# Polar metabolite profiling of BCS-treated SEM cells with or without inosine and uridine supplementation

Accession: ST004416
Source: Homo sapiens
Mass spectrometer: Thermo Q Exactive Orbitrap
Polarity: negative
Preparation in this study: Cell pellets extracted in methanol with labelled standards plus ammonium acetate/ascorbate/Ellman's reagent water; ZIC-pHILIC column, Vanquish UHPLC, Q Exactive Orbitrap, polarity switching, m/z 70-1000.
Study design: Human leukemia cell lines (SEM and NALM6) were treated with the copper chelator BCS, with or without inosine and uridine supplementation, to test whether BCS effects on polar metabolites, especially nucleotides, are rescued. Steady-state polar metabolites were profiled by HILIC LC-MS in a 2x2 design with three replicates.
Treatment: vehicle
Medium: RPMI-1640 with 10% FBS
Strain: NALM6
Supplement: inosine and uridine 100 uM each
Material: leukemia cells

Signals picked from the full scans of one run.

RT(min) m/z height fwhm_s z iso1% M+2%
10.96 232.010 5.1e4 11 - - -
10.98 338.966 4.6e5 16 - - -
10.98 88.965 2.4e5 7 - - -
10.98 89.010 2.2e5 12 - - -
10.98 78.959 2.1e5 19 - - -
10.98 260.009 1.6e5 19 - - -
10.98 175.018 1.4e5 14 - - -
10.98 262.025 1.2e5 12 - - -
10.98 244.015 1.1e5 11 - - -
10.98 383.053 7.6e4 9 - - -
10.98 173.027 7.5e4 21 - - -
10.98 149.959 7.3e4 9 - - -
10.98 130.967 7.3e4 11 - - -
10.98 233.155 7.2e4 18 - - -
10.98 162.021 6.6e4 13 - - -
10.98 461.093 6.4e4 18 - - -
11.00 322.971 4.6e5 14 - - -
11.00 232.015 3.8e5 14 - - -
11.00 201.052 3.6e5 16 - - -
11.00 245.011 2.8e5 16 - - -
11.00 336.057 2.6e5 29 - - -
11.00 235.027 2.1e5 27 - - -
11.00 160.031 1.9e5 11 - - -
11.00 617.955 1.7e5 18 - - -
11.00 322.010 9.4e4 11 - - -
11.00 144.947 6.6e4 9 - - -
11.02 233.011 1.5e6 13 1 9 -
11.02 132.996 6.2e5 14 - - -
11.02 161.027 6.2e5 14 - - -
11.02 128.969 5.6e5 14 - - -
11.02 290.948 3.0e5 13 - - -
11.02 364.052 2.9e5 16 - - -
11.02 416.943 2.6e5 13 - - -
11.02 510.956 1.9e5 15 - - -
11.02 505.083 1.7e5 21 - - -
11.02 186.966 1.4e5 15 - - -
11.02 437.037 1.3e5 14 - - -
11.02 296.026 1.2e5 13 - - -
11.02 292.067 8.4e4 19 - - -
11.02 410.988 8.0e4 9 - - -
11.02 184.980 6.8e4 8 - - -
11.02 249.062 5.0e4 21 - - -
11.04 261.006 6.8e5 16 - - -
11.04 265.020 5.4e5 26 - - -
11.04 110.971 5.4e5 16 - - -
11.04 263.021 4.8e5 14 - - -
11.04 588.075 4.5e5 14 - - -
11.04 221.939 4.5e5 14 - - -
11.04 323.006 3.5e5 11 - - -
11.04 226.933 2.1e5 13 - - -
11.04 202.942 2.0e5 11 - - -
11.04 418.959 2.0e5 12 - - -
11.04 326.188 1.1e5 44 - - -
11.04 114.986 1.0e5 13 - - -
11.04 188.021 9.0e4 13 - - -
11.04 328.980 8.4e4 21 - - -
11.04 162.920 7.8e4 8 - - -
11.04 395.083 7.6e4 8 - - -
11.04 399.058 7.5e4 12 - - -
11.04 393.067 6.6e4 9 - - -
11.06 289.001 1.4e6 18 1 11 7
11.06 273.006 1.3e6 19 1 10 -
11.06 301.020 8.1e5 14 1 16 -
11.06 281.015 4.3e5 24 - - -
11.06 204.980 3.9e5 12 - - -
11.06 299.916 3.6e5 12 1 30 -
11.06 200.966 3.6e5 14 - - -
11.06 376.894 3.6e5 12 - - -
11.06 245.030 2.9e5 18 - - -
11.06 291.016 2.7e5 13 - - -
11.06 300.914 2.4e5 13 - - -
11.06 617.154 2.3e5 12 - - -
11.06 400.984 1.8e5 18 - - -
11.06 149.956 1.7e5 11 - - -
11.06 154.948 1.7e5 13 - - -
11.06 282.957 1.7e5 12 - - -
11.06 305.069 1.7e5 11 - - -
11.06 374.997 1.5e5 19 - - -
11.06 201.022 1.5e5 12 - - -
11.06 321.008 1.4e5 16 - - -
11.06 302.980 1.3e5 13 - - -
11.06 319.994 1.1e5 9 - - -
11.06 304.012 1.1e5 12 - - -
11.06 465.982 1.0e5 24 - - -
11.06 251.077 9.6e4 16 - - -
11.06 368.994 8.3e4 11 - - -
11.06 325.022 8.0e4 14 - - -
11.08 611.147 4.9e5 12 1 28 -
11.08 201.041 4.0e5 18 - - -
11.08 320.991 3.5e5 12 - - -
11.08 209.977 2.7e5 15 - - -
11.08 132.000 1.6e5 12 - - -
11.08 155.036 1.5e5 19 - - -
11.08 175.034 1.5e5 56 - - -
11.08 377.015 1.2e5 16 - - -
11.08 400.949 1.2e5 32 - - -
11.08 203.984 1.2e5 9 - - -
11.08 278.999 1.1e5 20 - - -
11.08 278.015 1.0e5 16 - - -
11.08 308.072 1.0e5 7 - - -
11.08 667.065 9.4e4 13 - - -
11.08 153.020 9.0e4 42 - - -
11.08 129.970 8.3e4 9 - - -
11.08 189.005 8.1e4 25 - - -
11.08 227.022 6.9e4 29 - - -
11.10 288.004 3.4e5 15 - - -
11.10 272.009 3.3e5 19 - - -
11.10 215.057 3.0e5 18 - - -
11.10 200.954 1.7e5 12 - - -
11.10 263.004 1.2e5 20 - - -
11.10 289.949 9.4e4 15 - - -
11.10 269.943 8.6e4 18 - - -
11.10 85.004 7.6e4 37 - - -
11.10 312.943 7.1e4 7 - - -
11.10 290.020 6.5e4 12 - - -
11.12 210.973 9.9e5 16 - - -
11.12 166.976 9.0e5 14 - - -
11.12 288.950 7.0e5 19 - - -
11.12 203.021 4.2e5 15 - - -
11.12 88.991 3.7e5 9 - - -
11.12 270.939 3.4e5 16 - - -
11.12 391.051 3.2e5 25 - - -
11.12 78.959 2.6e5 15 - - -
11.12 88.992 1.8e5 9 - - -
11.12 230.996 1.2e5 20 - - -
11.12 134.019 1.1e5 36 - - -
11.12 538.085 1.1e5 13 - - -
11.12 150.953 1.0e5 13 - - -
11.12 384.989 1.0e5 14 - - -
11.12 348.917 8.5e4 8 - - -
11.12 398.968 7.2e4 11 - - -
11.14 287.953 2.0e5 18 - - -
11.14 208.938 1.1e5 16 - - -
11.14 366.927 1.1e5 15 - - -
11.14 307.030 9.9e4 21 - - -
11.14 143.036 7.7e4 19 - - -
11.14 156.031 6.2e4 7 - - -
11.14 235.046 5.5e4 14 - - -
11.16 380.544 1.4e5 16 - - -
11.16 562.948 7.4e4 9 - - -
11.16 347.026 6.4e4 12 - - -
11.16 602.987 6.0e4 8 - - -
11.18 439.054 3.7e5 15 - - -
11.18 175.018 1.5e5 46 - - -
11.18 425.094 1.2e5 47 - - -
11.18 762.099 1.2e5 12 - - -
11.18 247.057 1.1e5 12 - - -
11.18 223.010 9.6e4 34 - - -
11.18 528.992 6.6e4 7 - - -
11.18 125.037 6.1e4 6 - - -
11.20 261.073 2.8e5 12 - - -
11.20 235.010 1.8e5 20 - - -
11.20 320.062 6.5e4 18 - - -
11.20 555.066 6.4e4 9 - - -
11.20 395.083 6.0e4 7 - - -
11.20 467.048 5.6e4 8 - - -
11.22 118.943 2.1e5 21 - - -
11.22 306.998 1.1e5 14 - - -
11.22 438.057 9.1e4 16 - - -
11.22 231.051 8.0e4 22 - - -
11.22 214.000 5.3e4 9 - - -
11.24 216.910 2.2e5 13 - - -
11.24 303.036 2.2e5 25 - - -
11.24 380.064 8.1e4 29 - - -
11.24 493.934 7.3e4 8 - - -
11.24 438.033 7.2e4 14 - - -
11.24 194.942 6.9e4 9 - - -
11.26 408.047 1.7e6 26 - - -
11.26 410.047 1.1e6 26 1 24 -
11.26 594.926 1.6e5 13 - - -
11.26 441.033 1.3e5 29 - - -
11.26 509.059 1.1e5 25 - - -
11.26 393.067 4.5e4 6 - - -
11.28 128.037 1.3e6 6 - - -
11.28 304.982 1.2e6 15 1 7 -
11.28 272.041 8.2e5 14 1 13 -
11.28 275.018 4.0e5 15 - - -
11.28 98.956 2.0e5 22 - - -
11.28 231.015 1.9e5 24 - - -
11.28 320.977 1.3e5 15 - - -
11.28 529.955 7.9e4 22 - - -
11.28 229.959 6.3e4 22 - - -
11.28 557.081 5.5e4 13 - - -
11.30 186.005 1.3e6 20 - - -
11.30 99.009 8.1e5 26 - - -
11.30 217.036 6.2e5 20 - - -
11.30 138.972 4.9e5 13 - - -
11.30 302.966 3.8e5 13 - - -
11.30 391.020 1.8e5 13 - - -
11.30 440.085 1.0e5 18 - - -
11.30 394.992 7.9e4 19 - - -
11.30 196.924 7.9e4 18 - - -
11.30 200.057 7.7e4 13 - - -
11.30 431.026 6.2e4 5 - - -
11.30 549.054 5.9e4 16 - - -
11.30 182.060 5.7e4 6 - - -
11.32 492.932 5.1e5 33 - - -
11.32 362.084 1.9e5 15 - - -
11.32 602.897 1.6e5 11 - - -
11.32 174.938 1.1e5 15 - - -
11.33 293.051 6.1e5 21 1 13 -
11.33 513.090 4.9e5 21 1 22 -
11.33 288.987 2.6e5 21 - - -
11.33 512.093 1.3e5 14 - - -
11.33 272.992 1.2e5 32 - - -
11.33 493.064 1.1e5 39 - - -
11.33 524.078 7.9e4 12 - - -
11.33 435.078 7.8e4 39 - - -
11.33 467.068 5.5e4 11 - - -
11.35 194.928 9.5e5 16 - - -
11.35 142.016 6.6e5 16 - - -
11.35 143.109 1.2e5 32 - - -
11.35 236.998 5.9e4 9 - - -
11.37 402.995 1.2e6 18 - - -
11.37 87.009 1.0e6 20 - - -
11.37 463.003 6.9e5 16 - - -
11.37 125.026 6.6e5 21 - - -
11.37 217.017 3.7e5 35 - - -
11.37 442.017 3.4e5 20 - - -
11.37 351.038 3.4e5 15 - - -
11.37 493.947 3.2e5 11 2 39 -
11.37 158.926 1.6e5 18 - - -
11.37 190.949 1.4e5 7 - - -
11.37 564.953 1.3e5 15 - - -
11.37 350.042 1.1e5 19 - - -
11.37 696.961 1.0e5 12 - - -
11.37 374.041 1.0e5 25 - - -
11.37 405.012 9.3e4 26 - - -
11.37 231.000 9.1e4 19 - - -
11.37 507.932 8.4e4 18 - - -
11.37 336.327 8.3e4 41 - - -
11.37 197.913 7.3e4 15 - - -
11.37 363.068 7.0e4 8 - - -
11.37 260.860 6.3e4 14 - - -
11.37 625.108 5.3e4 8 - - -
11.39 390.036 1.1e6 27 - - -
11.39 372.971 4.0e5 25 1 17 -
11.39 252.960 3.9e5 15 - - -
11.39 495.080 1.5e5 29 - - -
11.39 567.065 1.1e5 13 - - -
11.39 90.971 9.0e4 33 - - -
11.39 432.022 8.3e4 13 - - -
11.39 566.082 7.8e4 32 - - -
11.39 565.050 7.6e4 24 - - -
11.39 364.029 7.2e4 13 - - -
11.39 399.058 6.4e4 11 - - -
11.39 210.042 6.3e4 9 - - -
11.39 494.083 6.1e4 5 - - -
11.39 542.927 5.8e4 11 - - -
11.41 294.993 1.3e6 22 1 7 -
11.41 365.036 1.2e6 16 1 15 -
11.41 212.990 7.6e5 15 1 12 -
11.41 392.903 3.7e5 16 1 17 -
11.41 78.959 3.7e5 16 - - -
11.41 323.029 1.4e5 15 - - -
11.41 246.940 9.5e4 12 - - -
11.41 602.911 9.1e4 16 - - -
11.41 423.058 8.4e4 25 - - -
11.41 156.031 7.9e4 29 - - -
11.41 424.964 7.9e4 9 - - -
11.41 585.076 7.7e4 27 - - -
11.41 376.041 5.5e4 16 - - -
11.43 124.018 1.3e6 18 1 9 -
11.43 293.997 2.8e5 20 - - -
11.43 526.912 1.8e5 12 - - -
11.43 126.990 1.8e5 11 - - -
11.43 270.992 1.2e5 29 - - -
11.43 403.998 1.2e5 19 - - -
11.43 187.009 1.1e5 25 - - -
11.43 290.968 1.0e5 16 - - -
11.43 431.013 8.8e4 24 - - -
11.43 269.950 8.4e4 15 - - -
11.43 198.062 8.3e4 16 - - -
11.43 74.994 7.2e4 12 - - -
11.43 310.969 7.0e4 19 - - -
11.43 434.038 6.9e4 8 - - -
11.43 185.970 6.3e4 16 - - -
11.43 388.033 6.3e4 20 - - -
11.43 390.048 6.3e4 37 - - -
11.43 294.179 5.7e4 16 - - -
11.43 135.021 4.8e4 16 - - -
11.45 333.046 9.3e5 32 - - -
11.45 123.010 5.8e5 22 - - -
11.45 233.031 1.7e5 31 - - -
11.45 449.074 1.1e5 28 - - -
11.45 351.057 9.3e4 33 - - -
11.45 416.028 8.0e4 15 - - -
11.45 130.016 7.7e4 12 - - -
11.45 533.059 6.7e4 8 - - -
11.45 202.951 6.3e4 7 - - -
11.45 278.998 5.7e4 8 - - -
11.45 99.020 5.5e4 19 - - -
11.47 85.029 7.5e5 13 - - -
11.47 375.038 3.0e5 26 - - -
11.47 537.053 1.5e5 22 - - -
11.47 371.974 1.1e5 22 - - -
11.47 362.053 7.2e4 27 - - -
11.47 119.036 7.2e4 19 - - -
11.47 483.080 6.9e4 26 - - -
11.47 125.037 5.2e4 11 - - -
11.49 191.013 3.4e5 24 - - -
11.49 305.063 1.9e5 14 - - -
11.49 164.029 7.4e4 13 - - -
11.49 136.005 5.6e4 34 - - -
11.51 244.046 2.4e5 14 - - -
11.51 94.993 8.5e4 37 - - -
11.51 582.979 7.9e4 25 - - -
11.51 259.022 7.6e4 19 - - -
11.51 479.067 7.5e4 14 - - -
11.51 115.078 6.9e4 21 - - -
11.51 229.987 6.9e4 16 - - -
11.53 415.956 3.3e5 19 - - -
11.53 191.013 1.7e5 13 - - -
11.53 505.064 1.6e5 28 - - -
11.53 331.031 8.5e4 29 - - -
11.53 217.977 8.4e4 18 - - -
11.53 309.992 8.0e4 11 - - -
11.53 191.038 7.6e4 15 - - -
11.55 396.970 2.0e5 22 - - -
11.55 378.048 1.0e5 27 - - -
11.55 161.047 6.8e4 11 - - -
11.55 374.988 5.8e4 8 - - -
11.55 372.025 5.4e4 12 - - -
11.55 210.042 4.9e4 8 - - -
11.55 157.088 4.6e4 11 - - -
11.57 310.988 2.4e5 14 - - -
11.57 437.924 1.3e5 22 - - -
11.57 277.020 1.0e5 21 - - -
11.57 139.005 9.5e4 41 - - -
11.57 467.049 8.9e4 21 - - -
11.57 215.020 6.7e4 6 - - -
11.57 405.067 5.4e4 7 - - -
11.59 364.041 1.1e6 25 - - -
11.59 124.000 9.6e5 26 - - -
11.59 277.056 3.7e5 21 - - -
11.59 360.971 1.1e5 21 - - -
11.59 259.977 7.6e4 33 - - -
11.59 388.966 7.6e4 20 - - -
11.59 340.993 7.2e4 13 - - -
11.59 262.057 6.3e4 15 - - -
11.59 171.031 5.7e4 35 - - -
11.59 189.041 5.3e4 17 - - -
11.59 261.966 4.7e4 12 - - -
11.61 604.070 3.8e5 14 1 21 -
11.61 108.005 2.0e5 24 - - -
11.61 382.965 1.5e5 22 - - -
11.61 168.992 1.2e5 17 - - -
11.61 205.036 1.0e5 15 - - -
11.61 291.053 7.7e4 11 - - -
11.61 184.980 6.3e4 8 - - -
11.61 197.010 6.1e4 9 - - -
11.63 337.058 2.7e5 18 - - -
11.63 319.048 2.2e5 24 - - -
11.63 297.883 1.3e5 37 - - -
11.63 335.026 9.0e4 7 - - -
11.63 465.069 7.7e4 31 - - -
11.63 394.992 7.5e4 15 - - -
11.63 190.950 7.5e4 5 - - -
11.63 143.073 7.1e4 21 - - -
11.63 494.928 6.6e4 32 - - -
11.63 340.203 6.0e4 14 - - -
11.63 203.020 5.4e4 6 - - -
11.63 178.016 4.5e4 13 - - -
11.65 321.046 3.2e5 18 - - -
11.65 453.088 3.1e5 49 - - -
11.65 119.036 6.5e4 7 - - -
11.65 411.060 5.7e4 7 - - -
11.67 99.009 8.3e5 6 - - -
11.67 201.041 3.8e5 14 - - -
11.67 189.005 2.2e5 11 - - -
11.67 157.015 1.7e5 33 - - -
11.67 307.031 1.6e5 15 - - -
11.67 456.993 1.2e5 14 - - -
11.67 465.033 1.1e5 8 - - -
11.67 175.019 1.0e5 8 - - -
11.67 347.043 8.3e4 28 - - -
11.67 237.125 8.1e4 21 - - -
11.67 367.069 6.4e4 11 - - -
11.67 229.036 6.0e4 29 - - -
11.67 233.155 5.7e4 17 - - -
11.69 239.020 8.2e4 8 - - -
11.69 184.026 5.6e4 9 - - -
11.71 198.987 7.5e5 6 - - -
11.71 421.062 7.5e5 19 1 20 -
11.71 291.036 2.3e5 50 - - -
11.71 295.885 1.7e5 37 - - -
11.71 447.022 1.5e5 12 - - -
11.71 219.052 1.4e5 13 - - -
11.71 175.034 1.3e5 8 - - -
11.71 393.981 1.2e5 35 - - -
11.71 181.015 6.9e4 19 - - -
11.73 337.041 1.7e6 14 - - -
11.73 344.977 1.6e6 15 1 11 6
11.73 247.010 1.6e6 14 1 9 -
11.73 251.470 1.3e6 15 2 20 -
11.73 485.021 4.0e5 13 1 27 -
11.73 365.043 2.0e5 15 - - -
11.73 112.005 1.5e5 21 - - -
11.73 129.040 1.4e5 26 - - -
11.73 469.083 1.3e5 18 - - -
